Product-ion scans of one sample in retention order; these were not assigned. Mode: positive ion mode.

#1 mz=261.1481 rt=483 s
ion 98.9763: 100 | ion 99.9809: 36 | ion 124.0851: 13 | ion 140.0005: 56 | ion 159.9966: 30 | ion 180.1500: 16
ion 200.8779: 34 | ion 201.0640: 59 | ion 226.1438: 72

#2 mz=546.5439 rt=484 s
ion 89.0609: 5 | ion 133.0839: 3 | ion 151.0948: 37 | ion 333.3042: 4 | ion 347.3187: 3 | ion 428.3662: 6
ion 529.3705: 4 | ion 546.5453: 100

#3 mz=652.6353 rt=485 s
ion 59.0624: 6 | ion 88.1127: 2 | ion 184.0745: 1 | ion 250.2554: 2 | ion 261.1056: 1 | ion 263.2332: 1
ion 264.2665: 2 | ion 265.2659: 1 | ion 286.2732: 1 | ion 301.1307: 1 | ion 301.1422: 2 | ion 355.2854: 2
ion 355.2982: 1 | ion 379.2760: 2 | ion 381.2976: 1 | ion 407.3108: 2 | ion 547.4490: 1 | ion 547.4821: 2
ion 575.4991: 5 | ion 576.5692: 3 | ion 616.5969: 2 | ion 634.5859: 2 | ion 634.6134: 11 | ion 635.3929: 1
ion 652.6362: 100

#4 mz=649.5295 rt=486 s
ion 59.0636: 4 | ion 330.3103: 1 | ion 585.5732: 2 | ion 631.6268: 2 | ion 645.5130: 1 | ion 649.5338: 100

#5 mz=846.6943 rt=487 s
ion 648.6251: 6 | ion 666.6381: 40 | ion 684.6500: 87 | ion 846.6889: 100

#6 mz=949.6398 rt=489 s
ion 199.0770: 1 | ion 219.1745: 16 | ion 255.1367: 6 | ion 311.2015: 5 | ion 367.2626: 1 | ion 559.5136: 1
ion 658.3849: 2 | ion 670.6039: 1 | ion 671.6176: 1 | ion 708.3584: 1 | ion 714.4362: 1 | ion 764.4311: 5
ion 820.4910: 9 | ion 876.5573: 15 | ion 889.6216: 3 | ion 932.6161: 14 | ion 949.6438: 100

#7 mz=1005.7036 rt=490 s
ion 199.0755: 1 | ion 219.1729: 6 | ion 255.1368: 5 | ion 311.2007: 10 | ion 367.2632: 2 | ion 423.3258: 2
ion 727.5533: 1 | ion 764.4357: 2 | ion 820.4933: 4 | ion 837.6902: 1 | ion 876.5574: 10 | ion 932.6167: 17
ion 943.6694: 1 | ion 945.5598: 1 | ion 988.6848: 2 | ion 1005.7057: 100

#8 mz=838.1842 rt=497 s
ion 654.6165: 61 | ion 655.6165: 29 | ion 778.6041: 100 | ion 779.6125: 57 | ion 838.1865: 22

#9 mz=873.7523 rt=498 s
ion 184.0718: 16 | ion 645.6107: 5 | ion 786.6027: 26 | ion 813.5464: 9 | ion 815.7010: 100

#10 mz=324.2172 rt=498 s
ion 86.0960: 3 | ion 115.0711: 3 | ion 149.0216: 50 | ion 205.0795: 14 | ion 255.1476: 5 | ion 263.9871: 3
ion 279.0854: 10 | ion 279.1517: 19 | ion 307.2391: 8 | ion 307.2664: 7 | ion 324.2198: 100

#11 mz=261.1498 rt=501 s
ion 98.9752: 100 | ion 99.9798: 21 | ion 140.0032: 5 | ion 141.0112: 27 | ion 152.1069: 23 | ion 158.9945: 12
ion 160.0016: 29 | ion 160.0338: 18 | ion 219.0703: 20 | ion 220.0543: 14 | ion 226.1721: 28 | ion 261.1531: 15

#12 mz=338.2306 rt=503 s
ion 59.0621: 100 | ion 60.0648: 18 | ion 60.0829: 18 | ion 279.1555: 7 | ion 303.2892: 12 | ion 321.3141: 5

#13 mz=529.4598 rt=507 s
ion 139.1170: 2 | ion 147.0435: 9 | ion 165.0549: 14 | ion 203.1102: 7 | ion 221.1165: 16 | ion 221.1437: 1
ion 259.1716: 17 | ion 277.1817: 2 | ion 413.2571: 1 | ion 469.0435: 1 | ion 473.3831: 1 | ion 473.4045: 5
ion 487.4462: 1 | ion 529.4626: 100

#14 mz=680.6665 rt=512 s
ion 59.0625: 10 | ion 495.2635: 8 | ion 551.3259: 10 | ion 575.5027: 2 | ion 604.6024: 3 | ion 607.3903: 13
ion 663.4530: 51 | ion 680.6653: 100

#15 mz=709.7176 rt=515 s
ion 88.1117: 20 | ion 89.1130: 1 | ion 264.2627: 2 | ion 369.3390: 2 | ion 552.3317: 2 | ion 593.5251: 4
ion 594.5451: 4 | ion 604.5909: 11 | ion 604.6246: 6 | ion 607.3832: 2 | ion 622.6010: 4 | ion 632.6326: 2
ion 647.8045: 3 | ion 709.7163: 100

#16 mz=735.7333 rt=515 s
ion 59.0620: 2 | ion 88.1121: 19 | ion 184.0674: 3 | ion 184.0805: 1 | ion 185.0828: 1 | ion 264.2791: 1
ion 339.2761: 3 | ion 367.2607: 1 | ion 369.3593: 2 | ion 381.3439: 1 | ion 630.6220: 12 | ion 630.6432: 6
ion 648.6040: 2 | ion 648.6335: 2 | ion 700.5865: 2 | ion 700.6295: 3 | ion 718.5629: 6 | ion 735.7347: 100

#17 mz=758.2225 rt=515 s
ion 147.0649: 2 | ion 184.0728: 1 | ion 207.0320: 1 | ion 221.0833: 3 | ion 266.9984: 1 | ion 281.0511: 16
ion 295.1030: 1 | ion 326.9642: 1 | ion 341.0166: 8 | ion 355.0699: 6 | ion 415.0379: 5 | ion 429.0885: 10
ion 503.1070: 14 | ion 758.2229: 100

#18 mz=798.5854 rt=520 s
ion 149.0226: 14 | ion 167.0338: 5 | ion 279.1594: 9 | ion 391.2841: 100 | ion 738.4520: 5

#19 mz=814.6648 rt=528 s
ion 88.1165: 1 | ion 184.0737: 12 | ion 185.0797: 1 | ion 453.3647: 1 | ion 617.5908: 2 | ion 672.6263: 1
ion 673.6450: 21 | ion 673.7231: 1 | ion 729.5513: 3 | ion 745.5219: 6 | ion 747.4932: 3 | ion 756.5584: 1
ion 763.5177: 4 | ion 781.5192: 1 | ion 796.5714: 2 | ion 796.6970: 1 | ion 814.6552: 100

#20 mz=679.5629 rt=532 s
ion 59.0623: 3 | ion 161.1327: 3 | ion 293.2111: 18 | ion 311.2157: 10 | ion 369.3513: 76 | ion 581.5410: 6
ion 619.1901: 14 | ion 644.5442: 4 | ion 661.6744: 5 | ion 662.4527: 7 | ion 679.5558: 100

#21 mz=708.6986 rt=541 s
ion 59.0620: 9 | ion 88.1124: 2 | ion 368.3397: 1 | ion 369.3539: 1 | ion 385.3442: 1 | ion 407.3182: 3
ion 409.3317: 7 | ion 411.3453: 2 | ion 429.2407: 1 | ion 430.2484: 1 | ion 435.3463: 1 | ion 575.5049: 1
ion 593.5164: 2 | ion 603.5351: 7 | ion 632.6353: 2 | ion 650.6379: 1 | ion 673.5570: 1 | ion 690.6726: 1
ion 691.4799: 1 | ion 691.5886: 1 | ion 691.7286: 1 | ion 706.4459: 1 | ion 708.6984: 100

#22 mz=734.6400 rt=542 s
ion 88.1117: 6 | ion 184.0727: 8 | ion 263.2387: 1 | ion 356.9811: 1 | ion 369.3547: 1 | ion 383.3677: 6
ion 385.0071: 1 | ion 407.3208: 2 | ion 435.3447: 6 | ion 437.3613: 5 | ion 437.3793: 2 | ion 551.3546: 1
ion 573.4761: 1 | ion 601.5147: 8 | ion 609.2778: 1 | ion 616.1748: 17 | ion 617.1772: 1 | ion 657.3799: 1
ion 674.2319: 7 | ion 675.2339: 1 | ion 699.6982: 1 | ion 716.6687: 1 | ion 717.5806: 1 | ion 717.5980: 1
ion 717.6245: 2 | ion 734.6336: 100

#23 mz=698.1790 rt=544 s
ion 521.1411: 10 | ion 594.1680: 16 | ion 638.1580: 100 | ion 656.1702: 11 | ion 698.1798: 65

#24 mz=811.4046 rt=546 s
ion 184.0718: 17 | ion 185.0754: 2 | ion 709.3777: 28 | ion 811.4064: 100

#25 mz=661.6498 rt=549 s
ion 301.1390: 14 | ion 346.3335: 9 | ion 360.3567: 7 | ion 626.6135: 100 | ion 661.6446: 14

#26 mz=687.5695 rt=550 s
ion 149.0223: 11 | ion 279.1594: 10 | ion 280.1619: 7 | ion 383.3310: 100 | ion 391.2839: 18 | ion 392.2887: 25
ion 687.5651: 37

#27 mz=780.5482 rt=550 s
ion 146.9803: 1 | ion 184.0728: 2 | ion 222.0504: 1 | ion 223.0452: 1 | ion 239.0416: 1 | ion 475.3337: 2
ion 575.4957: 1 | ion 597.4855: 6 | ion 721.4811: 8 | ion 727.5952: 1 | ion 727.6273: 2 | ion 744.4619: 6
ion 744.6262: 1 | ion 745.6240: 19 | ion 762.6262: 1 | ion 763.6133: 1 | ion 763.6480: 2 | ion 780.5543: 100

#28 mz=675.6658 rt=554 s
ion 360.3524: 37 | ion 640.6293: 100 | ion 675.6669: 18

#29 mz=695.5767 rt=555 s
ion 369.3514: 19 | ion 580.5391: 100 | ion 695.5796: 88

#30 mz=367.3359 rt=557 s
ion 88.1127: 100 | ion 89.1158: 36 | ion 367.3342: 67

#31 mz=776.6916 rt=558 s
ion 88.1112: 11 | ion 119.0267: 9 | ion 360.3522: 9 | ion 369.3553: 5 | ion 640.6295: 100 | ion 658.6382: 5
ion 675.6708: 24 | ion 759.7285: 11

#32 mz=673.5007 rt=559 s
ion 358.3391: 13 | ion 369.3513: 6 | ion 370.3518: 12 | ion 371.3578: 6 | ion 638.6132: 100

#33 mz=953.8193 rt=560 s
ion 149.0222: 5 | ion 205.0866: 7 | ion 279.1592: 33 | ion 360.3521: 6 | ion 640.6299: 100 | ion 658.6439: 4
ion 675.6675: 29

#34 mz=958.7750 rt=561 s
ion 301.1421: 25 | ion 680.6219: 100 | ion 958.7763: 39

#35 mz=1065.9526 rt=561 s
ion 149.0224: 9 | ion 279.1575: 5 | ion 360.3538: 4 | ion 391.2834: 100 | ion 408.3096: 5 | ion 640.6243: 73
ion 641.5922: 6 | ion 675.6702: 38 | ion 1048.8763: 8 | ion 1065.9392: 93

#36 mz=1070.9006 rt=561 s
ion 413.2663: 71 | ion 680.6215: 74 | ion 1070.8954: 100

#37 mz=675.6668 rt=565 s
ion 360.3529: 15 | ion 640.6303: 100 | ion 675.6665: 11

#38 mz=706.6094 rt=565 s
ion 319.2302: 15 | ion 320.2297: 25 | ion 321.2342: 12 | ion 337.2722: 3 | ion 367.3351: 67 | ion 369.3541: 36
ion 370.3568: 47 | ion 371.3568: 32 | ion 385.3477: 16 | ion 671.5786: 20 | ion 689.5805: 76 | ion 689.6955: 3
ion 706.6130: 100

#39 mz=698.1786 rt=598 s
ion 521.1397: 12 | ion 594.1700: 21 | ion 638.1593: 100 | ion 656.1640: 9 | ion 656.1898: 4 | ion 698.1823: 73

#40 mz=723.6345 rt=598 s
ion 59.0609: 19 | ion 59.0670: 7 | ion 102.1326: 6 | ion 369.3650: 6 | ion 384.3771: 10 | ion 551.3289: 38
ion 607.4084: 38 | ion 608.5713: 100 | ion 663.4261: 13 | ion 663.4531: 27 | ion 663.4796: 33 | ion 664.4343: 17
ion 688.4700: 9 | ion 688.6237: 4 | ion 705.7119: 32 | ion 705.7550: 4 | ion 706.4695: 17 | ion 706.4967: 9
ion 706.5164: 13 | ion 721.1946: 9

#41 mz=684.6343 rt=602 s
ion 243.2086: 5 | ion 367.3413: 5 | ion 369.3512: 100 | ion 428.3565: 6 | ion 439.3729: 6 | ion 467.4109: 14
ion 616.1672: 4 | ion 649.5846: 5 | ion 649.6164: 4 | ion 667.6116: 8

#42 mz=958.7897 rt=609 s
ion 264.2674: 2 | ion 339.2924: 1 | ion 601.5222: 1 | ion 611.5029: 2 | ion 612.6077: 3 | ion 613.5190: 8
ion 625.5212: 1 | ion 637.5125: 3 | ion 639.5366: 1 | ion 647.5007: 1 | ion 649.5209: 5 | ion 659.4934: 1
ion 659.5660: 1 | ion 876.7109: 13 | ion 940.8478: 19 | ion 941.7403: 2 | ion 941.7812: 1 | ion 958.7845: 100

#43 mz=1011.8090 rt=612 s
ion 59.0619: 2 | ion 184.0745: 1 | ion 349.2114: 1 | ion 429.3719: 15 | ion 430.3747: 15 | ion 445.3690: 5
ion 446.3694: 4 | ion 851.7037: 2 | ion 853.7151: 4 | ion 853.7385: 1 | ion 901.7308: 1 | ion 926.7089: 1
ion 926.7368: 3 | ion 928.7474: 1 | ion 929.7481: 17 | ion 951.7443: 29 | ion 953.7561: 22 | ion 967.7226: 2
ion 967.7564: 3 | ion 1011.8212: 100

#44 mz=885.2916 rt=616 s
ion 563.4985: 1 | ion 579.8205: 3 | ion 580.8277: 33 | ion 581.8359: 19 | ion 582.8318: 2 | ion 611.8754: 1
ion 612.8856: 19 | ion 613.8904: 9 | ion 866.8306: 3 | ion 885.2899: 100

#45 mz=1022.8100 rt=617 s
ion 88.1125: 1 | ion 649.5101: 1 | ion 675.5309: 1 | ion 677.5472: 13 | ion 695.5078: 1 | ion 699.5262: 1
ion 877.7028: 1 | ion 877.7391: 2 | ion 878.7339: 1 | ion 879.7368: 1 | ion 904.7538: 3 | ion 927.7390: 1
ion 940.7411: 1 | ion 954.7471: 1 | ion 1005.7125: 1 | ion 1005.7632: 1 | ion 1005.7980: 2 | ion 1022.8167: 100

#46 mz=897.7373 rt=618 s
ion 311.2378: 6 | ion 312.2396: 4 | ion 313.2723: 7 | ion 549.4831: 5 | ion 550.4858: 8 | ion 551.5023: 65
ion 552.5071: 100 | ion 575.5012: 22 | ion 576.5077: 30 | ion 577.5161: 20 | ion 578.5217: 35 | ion 597.4834: 4
ion 598.4955: 10 | ion 599.5006: 6 | ion 600.5129: 5 | ion 601.5156: 4 | ion 623.5056: 29 | ion 624.5067: 65
ion 626.5242: 7 | ion 880.7481: 43 | ion 894.9001: 5

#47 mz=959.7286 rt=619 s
ion 877.7247: 100 | ion 959.7295: 67

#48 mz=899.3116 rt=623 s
ion 203.1777: 4 | ion 269.2259: 5 | ion 287.2365: 8 | ion 313.2732: 7 | ion 339.2892: 8 | ion 575.5018: 20
ion 576.5068: 12 | ion 577.5184: 100 | ion 578.5222: 59 | ion 599.5029: 24 | ion 600.5057: 17 | ion 601.5143: 7
ion 602.5231: 4 | ion 603.5328: 4 | ion 625.5190: 30 | ion 626.5231: 22 | ion 881.7611: 16 | ion 882.7617: 24
ion 899.3047: 11

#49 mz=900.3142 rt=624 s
ion 203.1786: 4 | ion 269.2260: 5 | ion 287.2356: 6 | ion 288.2390: 5 | ion 313.2730: 6 | ion 339.2888: 6
ion 340.2917: 4 | ion 575.5017: 9 | ion 576.5049: 16 | ion 577.5161: 57 | ion 578.5205: 100 | ion 579.5230: 32
ion 595.8500: 8 | ion 596.8561: 8 | ion 599.4988: 13 | ion 600.5049: 25 | ion 601.5087: 13 | ion 602.5223: 7
ion 604.5436: 4 | ion 611.8782: 5 | ion 612.8847: 4 | ion 625.5129: 13 | ion 626.5206: 33 | ion 627.5186: 15
ion 882.7613: 28 | ion 883.7590: 18 | ion 900.3148: 42

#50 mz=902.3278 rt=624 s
ion 578.5148: 3 | ion 579.5261: 5 | ion 580.5287: 4 | ion 596.8576: 3 | ion 597.8630: 43 | ion 598.8712: 5
ion 613.8914: 23 | ion 614.8910: 2 | ion 902.3223: 100

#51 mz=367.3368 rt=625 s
ion 88.1124: 100 | ion 89.1154: 35 | ion 367.3356: 35

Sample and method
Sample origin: Mus musculus
Study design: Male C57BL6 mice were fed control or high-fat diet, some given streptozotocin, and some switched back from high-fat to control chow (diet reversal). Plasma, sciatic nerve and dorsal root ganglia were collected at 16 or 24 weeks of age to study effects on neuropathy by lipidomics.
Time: 24 weeks of age
Material: plasma
Strain: C57BL/6
Treatment: high-fat diet, diet reversed to control
Project: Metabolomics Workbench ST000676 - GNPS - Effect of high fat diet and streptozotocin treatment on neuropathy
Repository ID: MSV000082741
